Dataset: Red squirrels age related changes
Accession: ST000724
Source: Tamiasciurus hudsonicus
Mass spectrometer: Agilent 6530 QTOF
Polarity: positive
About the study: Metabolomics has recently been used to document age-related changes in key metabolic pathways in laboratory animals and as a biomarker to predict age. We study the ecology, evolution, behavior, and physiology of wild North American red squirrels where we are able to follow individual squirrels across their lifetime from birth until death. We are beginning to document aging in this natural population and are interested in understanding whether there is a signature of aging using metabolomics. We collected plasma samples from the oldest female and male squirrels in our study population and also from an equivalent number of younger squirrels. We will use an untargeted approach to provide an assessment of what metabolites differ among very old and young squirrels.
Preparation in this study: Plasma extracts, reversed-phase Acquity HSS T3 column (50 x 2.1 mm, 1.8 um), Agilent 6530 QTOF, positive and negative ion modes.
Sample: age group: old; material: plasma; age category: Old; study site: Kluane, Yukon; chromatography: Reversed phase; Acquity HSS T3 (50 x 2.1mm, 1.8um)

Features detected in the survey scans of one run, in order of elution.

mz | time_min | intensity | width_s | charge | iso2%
368.277 | 21.96 | 3.4e3 | 4 | - | -
302.223 | 21.96 | 3.1e3 | 4 | - | -
403.356 | 21.96 | 2.8e3 | 3 | - | -
453.300 | 21.96 | 1.7e4 | 3 | - | -
454.382 | 21.96 | 5.2e3 | 3 | - | -
503.334 | 21.96 | 5.0e3 | 4 | - | -
126.984 | 21.96 | 4.3e3 | 6 | - | -
277.213 | 21.96 | 3.4e3 | 5 | - | -
433.307 | 21.96 | 3.1e3 | 2 | - | -
485.324 | 21.97 | 6.5e3 | 4 | 1 | 84
443.309 | 21.98 | 6.7e3 | 3 | - | -
345.239 | 21.98 | 3.5e3 | 9 | - | -
140.961 | 21.98 | 3.4e3 | 17 | - | -
126.986 | 21.99 | 4.6e3 | 2 | - | -
600.283 | 22.00 | 8.5e3 | 4 | 1 | 31
604.293 | 22.01 | 7.0e3 | 4 | 1 | -
558.297 | 22.01 | 5.8e3 | 3 | - | -
610.308 | 22.01 | 4.3e3 | 3 | - | -
270.280 | 22.01 | 4.3e3 | 4 | - | -
104.107 | 22.01 | 3.9e3 | 5 | - | -
240.102 | 22.01 | 3.5e3 | 3 | - | -
271.659 | 22.01 | 2.9e3 | 3 | - | -
798.980 | 22.01 | 1.6e4 | 3 | 2 | -
801.987 | 22.01 | 1.4e4 | 3 | 2 | -
548.301 | 22.01 | 1.3e4 | 3 | 2 | -
287.634 | 22.01 | 1.1e4 | 4 | - | -
289.633 | 22.01 | 1.0e4 | 4 | 2 | -
546.797 | 22.01 | 4.9e3 | 2 | - | -
287.135 | 22.01 | 4.6e3 | 4 | - | -
807.968 | 22.01 | 4.3e3 | 2 | - | -
547.800 | 22.01 | 4.2e3 | 3 | - | -
559.300 | 22.01 | 3.9e3 | 4 | - | -
573.307 | 22.01 | 3.8e3 | 3 | - | -
806.966 | 22.01 | 3.4e3 | 3 | - | -
551.811 | 22.02 | 6.7e3 | 4 | 2 | -
184.074 | 22.02 | 5.2e3 | 4 | - | -
810.977 | 22.02 | 4.5e3 | 2 | 2 | -
813.984 | 22.02 | 3.8e3 | 2 | 2 | -
551.314 | 22.03 | 1.1e4 | 3 | 2 | -
341.263 | 22.03 | 1.0e4 | 7 | 1 | -
997.624 | 22.03 | 6.9e3 | 3 | 1 | -
560.299 | 22.03 | 4.1e3 | 4 | 2 | -
353.258 | 22.03 | 3.2e3 | 4 | - | -
518.791 | 22.04 | 4.5e3 | 3 | - | -
563.314 | 22.04 | 3.5e3 | 3 | 2 | -
301.633 | 22.04 | 2.8e3 | 3 | - | -
590.324 | 22.05 | 1.5e4 | 4 | 1 | 10
260.640 | 22.05 | 1.4e4 | 4 | 2 | -
258.624 | 22.05 | 1.4e4 | 4 | 2 | -
300.634 | 22.05 | 6.4e3 | 3 | 2 | -
530.293 | 22.05 | 5.5e3 | 2 | 2 | -
303.648 | 22.05 | 4.8e3 | 4 | 2 | -
287.236 | 22.05 | 4.6e3 | 3 | 1 | -
373.404 | 22.05 | 3.3e3 | 2 | - | -
327.244 | 22.06 | 3.7e3 | 3 | - | -
404.256 | 22.06 | 3.2e3 | 5 | - | -
524.278 | 22.06 | 1.5e4 | 3 | 1 | -
270.625 | 22.06 | 9.1e3 | 4 | - | -
347.225 | 22.06 | 4.8e3 | 4 | - | -
363.300 | 22.06 | 4.2e3 | 4 | - | -
454.332 | 22.06 | 4.1e3 | 5 | - | -
349.241 | 22.06 | 3.4e3 | 4 | - | -
380.333 | 22.06 | 3.4e3 | 5 | - | -
397.241 | 22.06 | 3.1e3 | 6 | - | -
145.955 | 22.07 | 1.1e4 | 16 | 1 | 17
270.623 | 22.07 | 7.9e3 | 4 | - | -
371.237 | 22.07 | 6.7e3 | 5 | - | -
516.309 | 22.07 | 3.8e3 | 3 | - | -
309.224 | 22.07 | 3.6e3 | 5 | - | -
257.212 | 22.08 | 1.3e4 | 3 | 1 | -
99.969 | 22.08 | 8.0e3 | 16 | - | -
140.994 | 22.08 | 7.9e3 | 16 | - | -
508.340 | 22.08 | 5.6e3 | 4 | - | -
335.252 | 22.08 | 3.0e3 | 3 | - | -
398.363 | 22.09 | 1.2e4 | 2 | - | -
275.164 | 22.09 | 8.6e3 | 2 | - | -
438.355 | 22.09 | 8.2e3 | 3 | - | -
246.186 | 22.09 | 4.1e3 | 3 | - | -
142.989 | 22.09 | 3.5e3 | 6 | - | -
421.289 | 22.09 | 2.8e3 | 3 | - | -
299.258 | 22.10 | 1.6e4 | 3 | 1 | -
424.363 | 22.10 | 1.1e4 | 5 | 1 | -
311.257 | 22.10 | 1.1e4 | 2 | - | -
407.336 | 22.10 | 7.4e3 | 5 | 1 | -
353.208 | 22.10 | 5.9e3 | 5 | - | -
459.311 | 22.10 | 4.5e3 | 4 | 1 | -
126.984 | 22.10 | 4.5e3 | 6 | - | -
245.160 | 22.10 | 4.5e3 | 3 | 2 | -
313.272 | 22.10 | 3.7e3 | 3 | - | -
101.965 | 22.10 | 3.6e3 | 16 | - | -
239.152 | 22.10 | 3.4e3 | 4 | - | -
189.619 | 22.10 | 3.1e3 | 2 | - | -
415.289 | 22.11 | 1.6e4 | 2 | - | -
451.362 | 22.11 | 1.1e4 | 4 | 1 | -
357.278 | 22.11 | 4.2e3 | 2 | - | -
633.363 | 22.11 | 3.4e3 | 4 | - | -
293.218 | 22.11 | 3.0e3 | 5 | - | -
512.416 | 22.11 | 1.8e4 | 4 | - | -
604.295 | 22.11 | 6.3e3 | 3 | - | -
495.389 | 22.11 | 6.2e3 | 4 | - | -
428.772 | 22.11 | 4.3e3 | 2 | - | -
801.985 | 22.12 | 1.4e4 | 2 | 2 | -
287.633 | 22.12 | 1.1e4 | 3 | 2 | -
289.632 | 22.12 | 9.1e3 | 5 | - | -
546.798 | 22.12 | 6.3e3 | 3 | - | -
547.801 | 22.12 | 6.3e3 | 3 | - | -
287.135 | 22.12 | 4.8e3 | 3 | - | -
550.796 | 22.12 | 4.3e3 | 5 | - | -
559.300 | 22.12 | 4.2e3 | 4 | - | -
531.324 | 22.12 | 3.4e3 | 3 | 2 | -
813.988 | 22.12 | 3.2e3 | 3 | 1 | -
271.658 | 22.12 | 2.9e3 | 4 | - | -
807.966 | 22.13 | 1.3e4 | 3 | 2 | -
806.963 | 22.13 | 6.3e3 | 4 | 2 | -
806.463 | 22.13 | 3.7e3 | 3 | - | -
810.977 | 22.14 | 1.0e4 | 4 | 2 | -
819.965 | 22.14 | 4.6e3 | 4 | 2 | -
822.976 | 22.15 | 3.5e3 | 4 | 2 | -
551.313 | 22.16 | 1.5e4 | 5 | 2 | -
560.301 | 22.16 | 7.1e3 | 5 | 2 | -
429.779 | 22.16 | 3.8e3 | 7 | - | -
265.252 | 22.16 | 3.5e3 | 8 | - | -
590.322 | 22.16 | 1.3e4 | 6 | 1 | -
556.441 | 22.16 | 5.5e3 | 6 | - | -
563.313 | 22.16 | 4.1e3 | 5 | 2 | -
283.263 | 22.17 | 1.8e4 | 8 | 1 | -
955.579 | 22.17 | 1.4e4 | 3 | 1 | -
291.647 | 22.18 | 1.1e4 | 6 | - | -
527.808 | 22.18 | 9.7e3 | 4 | 2 | -
979.580 | 22.18 | 9.7e3 | 3 | - | -
605.422 | 22.18 | 9.2e3 | 4 | 1 | -
786.977 | 22.18 | 6.6e3 | 3 | 2 | -
789.969 | 22.18 | 6.1e3 | 4 | 1 | -
530.793 | 22.18 | 5.6e3 | 4 | - | -
269.246 | 22.18 | 5.0e3 | 5 | - | -
300.635 | 22.18 | 3.4e3 | 8 | 2 | -
995.610 | 22.19 | 1.1e4 | 3 | 1 | -
258.624 | 22.19 | 7.8e3 | 5 | 2 | -
506.294 | 22.19 | 7.8e3 | 3 | - | -
536.302 | 22.19 | 7.6e3 | 4 | 1 | 43
778.472 | 22.19 | 6.2e3 | 3 | 1 | -
184.072 | 22.19 | 4.1e3 | 4 | - | -
649.449 | 22.19 | 3.7e3 | 4 | 1 | -
270.624 | 22.19 | 3.5e3 | 4 | - | -
600.466 | 22.19 | 2.8e3 | 6 | - | -
534.352 | 22.20 | 1.3e4 | 3 | - | -
515.310 | 22.20 | 1.1e4 | 2 | 2 | -
276.634 | 22.20 | 5.9e3 | 4 | 2 | -
535.338 | 22.20 | 5.8e3 | 4 | - | -
297.148 | 22.20 | 5.3e3 | 3 | - | -
765.966 | 22.20 | 5.2e3 | 3 | 2 | -
775.477 | 22.20 | 5.1e3 | 3 | - | -
506.789 | 22.20 | 4.2e3 | 3 | - | -
240.100 | 22.20 | 4.1e3 | 5 | - | -
419.277 | 22.20 | 2.9e3 | 4 | - | -
556.338 | 22.21 | 5.8e3 | 4 | 1 | -
463.304 | 22.21 | 9.4e3 | 4 | 1 | -
531.325 | 22.21 | 6.8e3 | 5 | - | -
868.564 | 22.21 | 6.8e3 | 2 | 1 | -
476.276 | 22.21 | 6.0e3 | 3 | - | -
916.617 | 22.21 | 3.2e3 | 2 | - | -
273.648 | 22.21 | 3.0e3 | 5 | - | -
393.233 | 22.22 | 1.9e4 | 3 | 1 | -
410.258 | 22.22 | 1.4e4 | 3 | 1 | -
373.237 | 22.22 | 1.2e4 | 4 | 1 | -
807.439 | 22.22 | 9.2e3 | 2 | - | -
559.345 | 22.22 | 7.7e3 | 3 | - | -
421.294 | 22.22 | 4.9e3 | 4 | 1 | -
216.094 | 22.22 | 4.1e3 | 3 | - | -
325.240 | 22.22 | 3.2e3 | 2 | - | -
600.283 | 22.22 | 3.0e3 | 4 | - | -
507.329 | 22.23 | 1.2e4 | 4 | - | -
353.178 | 22.23 | 5.6e3 | 4 | - | -
297.241 | 22.23 | 5.1e3 | 5 | - | -
333.243 | 22.24 | 9.8e3 | 6 | 1 | -
292.655 | 22.24 | 9.5e3 | 4 | - | -
375.251 | 22.24 | 2.9e3 | 5 | - | -
141.959 | 22.25 | 1.2e4 | 6 | - | -
551.355 | 22.25 | 1.2e4 | 4 | 1 | 15
471.346 | 22.25 | 7.5e3 | 4 | 1 | -
437.304 | 22.25 | 6.6e3 | 3 | - | -
465.291 | 22.25 | 3.6e3 | 2 | - | -
705.391 | 22.25 | 3.3e3 | 2 | 1 | -
475.313 | 22.25 | 2.9e3 | 4 | - | -
145.954 | 22.26 | 1.2e4 | 6 | - | -
595.383 | 22.26 | 1.1e4 | 4 | 1 | 15
99.970 | 22.26 | 9.7e3 | 6 | - | -
140.995 | 22.26 | 8.4e3 | 6 | - | -
382.290 | 22.26 | 6.8e3 | 3 | - | -
101.965 | 22.26 | 4.3e3 | 6 | - | -
126.985 | 22.26 | 4.1e3 | 6 | - | -
590.420 | 22.26 | 4.0e3 | 4 | - | -
202.112 | 22.26 | 3.8e3 | 2 | - | -
182.983 | 22.26 | 3.4e3 | 6 | - | -
350.302 | 22.26 | 2.8e3 | 3 | - | -
485.325 | 22.26 | 1.9e4 | 3 | 1 | -
347.258 | 22.26 | 1.6e4 | 3 | 1 | -
529.352 | 22.26 | 1.2e4 | 4 | - | -
487.338 | 22.26 | 9.3e3 | 3 | - | -
357.241 | 22.26 | 8.4e3 | 3 | - | -
305.246 | 22.26 | 6.7e3 | 5 | - | -
403.222 | 22.26 | 5.2e3 | 3 | - | -
116.986 | 22.26 | 5.2e3 | 6 | - | -
167.013 | 22.26 | 4.4e3 | 5 | - | -
381.248 | 22.26 | 4.0e3 | 2 | - | -
429.324 | 22.26 | 3.7e3 | 4 | - | -
142.989 | 22.26 | 3.6e3 | 6 | - | -
488.336 | 22.26 | 3.5e3 | 2 | - | -
634.449 | 22.26 | 3.4e3 | 4 | - | -
158.998 | 22.26 | 2.8e3 | 7 | - | -
299.258 | 22.27 | 1.9e4 | 3 | 1 | -
363.254 | 22.27 | 1.4e4 | 3 | - | -
639.410 | 22.27 | 1.0e4 | 4 | 1 | 10
417.326 | 22.27 | 6.1e3 | 4 | - | -
439.320 | 22.27 | 6.1e3 | 2 | - | -
329.178 | 22.27 | 5.6e3 | 2 | - | -
349.241 | 22.27 | 5.5e3 | 3 | - | -
576.282 | 22.27 | 4.1e3 | 7 | - | -
341.267 | 22.27 | 4.0e3 | 2 | - | -
882.582 | 22.27 | 3.3e3 | 4 | - | -
592.337 | 22.28 | 1.1e4 | 2 | 1 | -
571.359 | 22.28 | 9.6e3 | 3 | 1 | -
683.435 | 22.28 | 9.6e3 | 3 | 1 | 14
449.779 | 22.28 | 4.1e3 | 2 | - | -
586.310 | 22.28 | 3.1e3 | 3 | - | -
276.634 | 22.29 | 1.8e4 | 6 | 2 | -
765.986 | 22.29 | 1.7e4 | 4 | 1 | -
297.148 | 22.29 | 1.4e4 | 6 | 2 | -
275.634 | 22.29 | 7.3e3 | 7 | - | -
277.632 | 22.29 | 7.0e3 | 7 | - | -
580.296 | 22.29 | 6.6e3 | 2 | 1 | -
727.459 | 22.29 | 6.1e3 | 4 | - | -
298.145 | 22.29 | 5.8e3 | 7 | 2 | -
599.440 | 22.29 | 4.3e3 | 5 | - | -
296.147 | 22.29 | 3.5e3 | 7 | - | -
767.493 | 22.29 | 3.3e3 | 4 | - | -
771.963 | 22.30 | 1.8e4 | 4 | 1 | 28
771.476 | 22.30 | 8.7e3 | 4 | - | -
773.466 | 22.30 | 8.2e3 | 5 | 2 | -
770.965 | 22.30 | 7.4e3 | 4 | - | -
770.463 | 22.30 | 3.5e3 | 4 | - | -
478.327 | 22.31 | 7.7e3 | 4 | - | -
815.514 | 22.31 | 2.8e3 | 5 | 1 | -
989.626 | 22.32 | 2.9e3 | 4 | - | -
775.985 | 22.33 | 9.7e3 | 3 | 2 | -
971.603 | 22.33 | 9.2e3 | 4 | 1 | 22
611.309 | 22.33 | 7.8e3 | 3 | 1 | -
567.283 | 22.33 | 6.6e3 | 4 | - | -
784.966 | 22.33 | 3.8e3 | 4 | 2 | -
975.639 | 22.34 | 1.1e4 | 3 | 1 | 29
476.276 | 22.34 | 1.1e4 | 4 | - | -
971.610 | 22.34 | 9.1e3 | 4 | 1 | 22
528.821 | 22.34 | 8.5e3 | 3 | - | -
537.309 | 22.34 | 6.4e3 | 3 | 2 | -
655.333 | 22.34 | 6.2e3 | 3 | 1 | -
778.989 | 22.34 | 4.6e3 | 4 | 2 | -
784.972 | 22.34 | 3.9e3 | 3 | 2 | -
468.350 | 22.34 | 3.9e3 | 4 | - | -
494.791 | 22.34 | 3.0e3 | 5 | - | -
787.983 | 22.35 | 8.4e3 | 3 | 2 | -
699.362 | 22.35 | 5.8e3 | 3 | - | -
550.307 | 22.35 | 5.6e3 | 4 | 2 | -
997.624 | 22.35 | 5.5e3 | 4 | 1 | -
580.307 | 22.35 | 5.2e3 | 3 | - | -
796.972 | 22.35 | 4.6e3 | 3 | 2 | -
281.159 | 22.35 | 4.2e3 | 3 | - | -
790.992 | 22.35 | 4.1e3 | 3 | 2 | -
598.267 | 22.35 | 3.5e3 | 6 | 1 | 52
246.623 | 22.35 | 3.1e3 | 3 | - | -
239.201 | 22.35 | 2.9e3 | 3 | - | -
502.295 | 22.36 | 1.0e4 | 3 | 1 | -
549.330 | 22.36 | 7.7e3 | 3 | - | -
743.388 | 22.36 | 3.7e3 | 4 | 1 | -
482.323 | 22.36 | 3.4e3 | 3 | - | -
562.326 | 22.36 | 3.1e3 | 4 | - | -
800.983 | 22.36 | 3.0e3 | 3 | - | -
297.240 | 22.36 | 3.0e3 | 4 | - | -
301.642 | 22.36 | 8.3e3 | 3 | 2 | -
565.329 | 22.36 | 4.6e3 | 5 | 2 | -
527.302 | 22.36 | 4.1e3 | 3 | - | -
302.639 | 22.36 | 3.9e3 | 4 | - | -
437.271 | 22.36 | 3.3e3 | 4 | - | -
300.641 | 22.36 | 3.3e3 | 3 | - | -
594.373 | 22.37 | 1.5e4 | 5 | 1 | 14
341.266 | 22.37 | 1.3e4 | 3 | 1 | -
329.176 | 22.37 | 1.1e4 | 4 | 1 | -
351.251 | 22.37 | 4.0e3 | 3 | - | -
576.286 | 22.37 | 3.6e3 | 4 | - | -
586.312 | 22.37 | 3.5e3 | 4 | 1 | -
295.258 | 22.37 | 2.8e3 | 2 | - | -
186.981 | 22.38 | 1.1e4 | 5 | - | -
140.995 | 22.38 | 9.0e3 | 5 | - | -
357.241 | 22.38 | 8.2e3 | 3 | - | -
648.387 | 22.38 | 8.2e3 | 3 | - | -
462.299 | 22.38 | 4.8e3 | 3 | - | -
411.316 | 22.38 | 4.6e3 | 2 | - | -
433.300 | 22.38 | 3.7e3 | 3 | - | -
101.965 | 22.38 | 3.6e3 | 5 | - | -
168.983 | 22.38 | 3.5e3 | 5 | - | -
399.300 | 22.38 | 3.3e3 | 4 | - | -
145.955 | 22.39 | 1.2e4 | 5 | - | -
304.655 | 22.39 | 1.1e4 | 3 | 2 | -
335.256 | 22.39 | 1.0e4 | 3 | - | -
141.960 | 22.39 | 1.0e4 | 4 | - | -
99.970 | 22.39 | 9.8e3 | 5 | - | -
269.248 | 22.39 | 9.4e3 | 3 | - | -
521.341 | 22.39 | 7.3e3 | 5 | - | -
302.246 | 22.39 | 4.8e3 | 2 | - | -
116.986 | 22.39 | 4.1e3 | 4 | - | -
487.353 | 22.39 | 4.1e3 | 6 | - | -
556.337 | 22.39 | 4.1e3 | 3 | - | -
167.012 | 22.39 | 3.8e3 | 4 | - | -
142.990 | 22.39 | 3.6e3 | 5 | - | -
443.333 | 22.39 | 3.4e3 | 5 | 1 | -
317.248 | 22.39 | 3.3e3 | 3 | - | -
619.437 | 22.39 | 3.1e3 | 7 | - | -
513.358 | 22.39 | 3.0e3 | 2 | - | -
371.296 | 22.40 | 1.8e4 | 2 | 1 | -
506.361 | 22.40 | 1.1e4 | 2 | - | -
280.264 | 22.40 | 8.2e3 | 2 | - | -
333.243 | 22.40 | 4.4e3 | 4 | - | -
305.246 | 22.40 | 4.1e3 | 4 | - | -
485.322 | 22.40 | 3.8e3 | 3 | - | -
533.837 | 22.41 | 1.1e4 | 3 | - | -
453.337 | 22.41 | 9.9e3 | 2 | - | -
553.326 | 22.41 | 6.9e3 | 6 | 2 | -
602.297 | 22.41 | 3.8e3 | 4 | 1 | -
794.510 | 22.41 | 7.4e3 | 3 | 2 | -
534.834 | 22.41 | 3.1e3 | 6 | - | -
810.989 | 22.42 | 1.5e4 | 4 | 2 | -
805.009 | 22.42 | 1.4e4 | 5 | 2 | -
290.641 | 22.42 | 1.2e4 | 6 | - | -
549.318 | 22.42 | 1.1e4 | 2 | 2 | -
812.486 | 22.42 | 7.6e3 | 4 | 2 | -
809.987 | 22.42 | 5.6e3 | 4 | 2 | -
548.814 | 22.42 | 4.9e3 | 5 | - | -
625.456 | 22.42 | 3.7e3 | 4 | - | -
809.489 | 22.42 | 3.2e3 | 4 | - | -
517.373 | 22.43 | 9.0e3 | 4 | - | -
561.396 | 22.44 | 8.1e3 | 4 | - | -
504.339 | 22.44 | 6.4e3 | 2 | - | -
542.831 | 22.44 | 4.2e3 | 3 | - | -
605.424 | 22.45 | 6.3e3 | 4 | - | -
354.410 | 22.46 | 1.8e4 | 4 | 1 | -
780.980 | 22.46 | 9.8e3 | 3 | 2 | -
959.611 | 22.46 | 9.2e3 | 4 | - | -
649.451 | 22.46 | 5.2e3 | 4 | - | -
529.796 | 22.46 | 5.0e3 | 4 | - | -
693.473 | 22.46 | 3.5e3 | 5 | - | -
272.667 | 22.46 | 3.1e3 | 5 | - | -
530.793 | 22.46 | 2.9e3 | 3 | - | -
259.633 | 22.47 | 1.3e4 | 3 | 2 | -
520.808 | 22.47 | 1.3e4 | 4 | 1 | -
288.642 | 22.47 | 9.3e3 | 6 | - | -
970.670 | 22.47 | 5.0e3 | 3 | 1 | -
288.142 | 22.47 | 4.4e3 | 5 | - | -
291.142 | 22.47 | 4.0e3 | 5 | 2 | -
536.370 | 22.47 | 1.1e4 | 4 | - | -
606.312 | 22.47 | 6.7e3 | 8 | - | -
560.316 | 22.47 | 5.7e3 | 6 | - | -
620.397 | 22.47 | 5.4e3 | 4 | 1 | -
455.353 | 22.47 | 5.2e3 | 3 | - | -
617.278 | 22.47 | 4.8e3 | 7 | - | -
528.329 | 22.47 | 4.8e3 | 7 | - | -
558.353 | 22.48 | 8.5e3 | 4 | 1 | -
104.107 | 22.48 | 5.2e3 | 13 | - | -
622.407 | 22.48 | 3.0e3 | 4 | 1 | -
513.357 | 22.49 | 1.5e4 | 4 | - | -
602.299 | 22.49 | 7.7e3 | 4 | - | -
612.324 | 22.49 | 5.9e3 | 4 | - | -
674.415 | 22.49 | 4.8e3 | 4 | 1 | 53
596.352 | 22.49 | 4.7e3 | 3 | - | -
604.299 | 22.49 | 3.1e3 | 3 | - | -
308.192 | 22.50 | 1.7e4 | 3 | - | -
267.163 | 22.50 | 1.3e4 | 3 | - | -
326.164 | 22.50 | 1.1e4 | 3 | - | -
351.251 | 22.50 | 9.0e3 | 3 | - | -
429.331 | 22.50 | 6.8e3 | 2 | - | -
311.252 | 22.50 | 5.8e3 | 2 | - | -
324.163 | 22.50 | 5.0e3 | 3 | - | -
365.189 | 22.50 | 4.9e3 | 3 | - | -
328.159 | 22.50 | 4.3e3 | 2 | - | -
394.758 | 22.50 | 4.2e3 | 3 | - | -
788.505 | 22.50 | 3.8e3 | 2 | - | -
154.599 | 22.50 | 3.5e3 | 3 | - | -
566.332 | 22.50 | 3.4e3 | 8 | 1 | -
307.227 | 22.51 | 1.0e4 | 3 | - | -
143.030 | 22.51 | 6.2e3 | 3 | - | -
463.330 | 22.51 | 4.0e3 | 7 | 1 | -
305.663 | 22.51 | 3.6e3 | 4 | - | -
728.443 | 22.51 | 3.3e3 | 5 | 1 | 66
959.965 | 22.51 | 3.2e3 | 5 | - | -
371.189 | 22.51 | 3.1e3 | 3 | - | -
438.298 | 22.52 | 1.6e4 | 3 | - | -
535.332 | 22.52 | 1.5e4 | 3 | - | -
401.267 | 22.52 | 1.0e4 | 3 | 1 | -
585.375 | 22.52 | 6.4e3 | 4 | - | -
535.826 | 22.52 | 6.3e3 | 3 | - | -
457.793 | 22.52 | 5.7e3 | 3 | - | -
460.282 | 22.52 | 5.2e3 | 3 | - | -
